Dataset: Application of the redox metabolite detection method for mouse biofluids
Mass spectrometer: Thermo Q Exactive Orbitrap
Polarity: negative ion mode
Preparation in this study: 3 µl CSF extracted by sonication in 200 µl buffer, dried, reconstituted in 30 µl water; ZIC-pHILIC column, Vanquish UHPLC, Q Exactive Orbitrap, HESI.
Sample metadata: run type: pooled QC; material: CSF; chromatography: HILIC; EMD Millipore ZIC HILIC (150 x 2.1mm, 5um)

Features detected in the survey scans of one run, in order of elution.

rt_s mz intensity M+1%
423 149.999 2.3e4 -
424 426.950 8.4e4 -
424 261.000 3.5e4 -
424 456.953 3.3e4 -
424 94.986 2.9e5 -
424 237.132 1.1e5 -
424 416.959 1.0e5 -
424 198.960 6.3e4 -
424 255.252 5.4e4 -
424 220.942 4.5e4 -
424 114.938 4.1e4 -
424 297.892 4.1e4 -
424 229.993 3.9e4 -
424 310.887 3.9e4 -
424 209.036 3.0e4 -
424 350.986 2.8e4 -
424 157.055 2.6e4 -
424 343.977 2.4e4 -
426 223.035 6.5e4 -
426 366.003 4.6e4 -
426 224.091 3.6e4 -
426 360.901 3.2e4 -
426 400.881 3.0e4 -
426 312.923 2.9e4 -
426 116.074 2.5e4 -
427 100.042 2.5e4 -
429 121.030 3.0e5 -
429 135.031 2.6e5 -
429 76.971 2.6e5 -
429 100.986 2.3e5 -
429 147.031 2.1e5 -
429 253.218 2.0e5 -
429 128.998 1.8e5 -
429 297.048 1.4e5 -
429 95.981 1.4e5 -
429 90.972 8.6e4 -
429 84.010 5.6e4 -
429 135.946 5.6e4 -
429 295.887 5.2e4 -
429 113.061 3.2e4 -
429 305.215 2.8e4 -
430 89.025 2.5e5 -
430 101.061 1.6e5 -
430 122.968 1.2e5 -
430 73.030 9.0e4 -
430 258.922 6.8e4 -
430 143.072 6.8e4 -
430 74.991 6.7e4 -
430 144.112 6.5e4 -
430 123.903 5.1e4 -
430 187.098 3.7e4 -
430 93.020 3.0e4 -
432 257.983 3.0e5 12
432 297.155 7.3e4 -
432 306.988 2.2e5 12
432 140.979 1.1e5 -
432 154.949 9.5e4 -
432 416.951 4.6e4 -
432 456.943 3.1e4 -
432 229.988 2.8e4 -
432 286.922 2.8e4 -
432 260.995 2.5e4 -
433 151.041 1.1e5 -
433 162.961 1.0e5 -
433 394.992 7.4e4 -
433 294.906 6.9e4 -
433 156.944 6.8e4 -
433 334.898 5.7e4 -
433 235.122 4.5e4 -
433 94.978 3.6e4 -
433 114.021 2.6e4 -
433 141.057 2.3e4 -
433 281.241 2.3e4 -
435 129.093 1.6e5 -
435 101.025 8.6e4 -
435 146.967 7.5e4 -
435 204.914 7.4e4 -
435 222.916 7.3e4 -
435 133.088 7.3e4 -
435 183.104 4.7e4 -
435 225.188 3.0e4 -
435 262.155 3.0e4 -
435 106.023 2.7e4 -
435 260.930 2.5e4 -
436 177.093 1.1e5 -
436 87.010 8.5e4 -
436 255.021 2.7e4 -
438 76.971 2.4e5 -
438 241.218 1.9e5 -
438 128.036 1.6e5 -
438 86.001 1.5e5 -
438 117.020 1.3e5 -
438 93.035 1.1e5 -
438 111.010 1.1e5 -
438 110.025 7.7e4 -
438 88.005 7.1e4 -
438 163.063 6.3e4 -
438 184.969 5.0e4 -
438 213.145 3.1e4 -
438 219.033 3.1e4 -
438 312.916 3.0e4 -
438 161.047 2.7e4 -
438 153.093 2.5e4 -
438 350.873 2.4e4 -
438 257.927 2.3e4 -
439 283.265 2.4e5 -
439 365.995 2.2e5 16
439 309.176 3.0e4 -
440 254.017 3.1e5 -
440 311.170 2.8e5 17
440 265.149 2.1e5 -
440 188.940 1.7e5 -
440 279.234 1.3e5 -
440 416.951 1.3e5 -
440 426.941 1.1e5 -
440 237.126 1.1e5 -
440 229.988 7.8e4 -
440 456.943 7.4e4 -
440 350.978 4.7e4 -
440 340.205 4.5e4 -
440 178.994 4.5e4 -
440 154.088 4.1e4 -
440 141.093 4.1e4 -
440 260.995 4.0e4 -
440 459.329 3.8e4 37
440 137.025 3.6e4 -
440 244.987 3.0e4 -
440 364.994 2.7e4 -
440 353.204 2.7e4 -
440 152.981 2.6e4 -
440 276.989 2.6e4 -
440 130.932 2.4e4 -
440 136.975 2.4e4 -
440 321.987 2.3e4 -
440 201.079 2.2e4 -
441 239.142 4.3e4 -
441 249.172 2.3e4 -
441 206.032 1.1e5 -
441 244.907 5.5e4 -
441 228.206 5.5e4 -
441 93.019 3.2e4 -
441 330.049 3.2e4 -
441 173.083 3.1e4 -
441 360.890 3.0e4 -
441 328.881 3.0e4 -
441 280.905 3.0e4 -
441 207.013 2.4e4 -
441 197.959 2.3e4 -
441 221.120 2.3e4 -
443 166.055 2.1e5 -
443 220.938 3.8e4 -
443 166.041 3.7e4 -
443 212.076 2.6e4 -
443 223.077 2.4e4 -
443 127.041 2.3e4 -
444 96.978 1.0e5 -
444 145.124 3.9e4 -
444 262.909 3.2e4 -
444 206.048 2.3e4 -
446 172.959 3.1e5 -
446 76.970 2.5e5 -
446 228.933 1.9e5 -
446 206.951 1.1e5 -
446 236.006 9.4e4 -
446 156.944 8.2e4 -
446 146.025 5.2e4 -
446 173.958 3.4e4 -
446 310.879 2.8e4 -
446 127.004 2.5e4 -
446 209.031 2.4e4 -
447 182.965 7.5e4 -
447 196.012 2.7e4 -
447 144.976 2.5e4 -
447 235.955 2.4e4 -
447 294.136 2.2e4 -
449 198.955 7.3e4 -
449 224.084 3.7e4 -
450 93.035 1.3e5 -
450 180.067 3.3e4 -
450 93.019 3.2e4 -
450 246.931 3.2e4 -
452 128.997 1.8e5 -
452 122.968 1.2e5 -
452 154.948 9.4e4 -
452 151.997 3.6e4 -
453 339.836 3.3e4 -
453 341.834 5.2e4 -
453 190.095 3.8e4 -
453 163.114 2.9e4 -
454 396.962 2.3e5 -
454 306.987 2.0e5 -
454 257.983 1.8e5 15
454 416.949 5.2e4 -
454 426.940 4.8e4 16
455 147.030 2.2e5 -
455 269.250 9.4e4 -
455 116.960 4.5e4 -
455 220.148 3.7e4 -
455 180.959 3.5e4 -
455 252.937 3.1e4 -
